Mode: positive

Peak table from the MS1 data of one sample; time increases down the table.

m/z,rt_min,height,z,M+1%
186.963,10.74,3.7e1,-,-
286.616,10.75,1.0e1,-,-
115.966,10.76,1.8e1,-,-
169.982,10.76,1.1e1,-,-
112.518,10.77,1.5e1,-,-
101.074,10.78,8.7e0,-,-
117.960,10.79,1.2e1,-,-
140.994,10.80,1.6e1,-,-
112.958,10.81,1.1e1,-,-
101.067,10.82,9.9e0,-,-
521.265,10.82,9.1e0,-,-
184.985,10.82,2.2e1,-,-
141.983,10.82,1.5e1,-,-
241.881,10.83,1.3e1,-,-
520.264,10.84,3.7e1,-,-
100.509,10.85,2.1e1,-,-
186.960,10.86,3.5e1,-,-
156.986,10.87,1.0e1,-,-
158.002,10.87,8.1e0,-,-
112.516,10.88,2.1e1,-,-
159.964,10.88,1.1e1,-,-
117.958,10.93,9.1e0,-,-
145.955,10.93,1.4e1,-,-
154.990,10.94,1.6e1,-,-
141.959,10.97,4.3e1,-,-
348.138,10.97,2.3e1,-,-
159.966,10.97,9.1e0,-,-
351.152,10.98,2.4e1,-,-
577.275,10.99,3.1e1,1,43
184.987,11.02,2.4e1,-,-
140.997,11.02,1.3e1,-,-
186.958,11.04,3.7e1,-,-
117.959,11.04,1.4e1,-,-
139.990,11.04,3.4e1,-,-
154.972,11.04,8.5e0,-,-
432.889,11.05,1.1e1,-,-
153.981,11.06,8.1e0,-,-
143.961,11.07,2.6e1,-,-
115.965,11.09,3.2e1,-,-
182.984,11.09,1.6e1,-,-
169.982,11.09,1.0e1,-,-
165.989,11.09,1.0e1,-,-
112.965,11.10,1.3e1,-,-
171.995,11.10,8.2e0,-,-
139.021,11.11,1.2e1,-,-
144.985,11.11,9.1e0,-,-
558.169,11.12,3.3e1,-,-
100.014,11.12,8.7e0,-,-
163.988,11.14,9.1e0,-,-
469.133,11.14,8.8e0,-,-
559.178,11.15,2.6e1,-,-
1010.497,11.15,1.1e1,-,-
506.250,11.15,2.5e1,-,-
561.174,11.15,2.3e1,-,-
1009.512,11.15,2.2e1,-,-
469.227,11.16,2.8e1,-,-
563.165,11.16,9.1e0,-,-
661.084,11.17,9.1e0,-,-
281.086,11.17,9.1e0,-,-
229.045,11.17,8.1e0,-,-
494.322,11.20,9.1e0,-,-
186.985,11.20,1.8e1,-,-
100.509,11.21,2.6e1,-,-
130.966,11.23,2.7e1,-,-
182.980,11.23,1.4e1,-,-
111.519,11.26,2.6e1,-,-
113.964,11.26,4.3e1,-,-
289.626,11.26,1.3e1,-,-
334.169,11.26,1.1e1,-,-
542.324,11.27,5.0e1,-,-
115.966,11.27,2.8e1,-,-
335.165,11.27,9.0e0,-,-
452.241,11.28,3.6e1,-,-
140.993,11.28,1.7e1,-,-
112.513,11.28,1.4e1,-,-
111.983,11.28,1.4e1,-,-
165.982,11.28,8.7e0,-,-
128.950,11.29,3.0e1,-,-
113.017,11.29,1.5e1,-,-
141.964,11.30,4.3e1,-,-
601.259,11.31,3.8e1,-,-
184.987,11.31,2.6e1,-,-
636.210,11.31,1.3e1,-,-
112.958,11.31,9.1e0,-,-
632.193,11.32,2.5e1,-,-
635.199,11.33,4.5e1,-,-
561.273,11.33,4.1e1,-,-
186.962,11.33,3.0e1,-,-
497.314,11.35,3.0e1,-,-
143.962,11.35,2.4e1,-,-
261.217,11.37,2.0e1,-,-
223.992,11.37,8.5e0,-,-
263.238,11.38,1.0e1,-,-
337.275,11.39,2.6e1,-,-
701.378,11.39,1.5e1,-,-
115.964,11.40,2.4e1,-,-
154.989,11.40,2.0e1,-,-
482.325,11.40,2.0e1,-,-
111.984,11.40,1.2e1,-,-
101.073,11.41,1.0e1,-,-
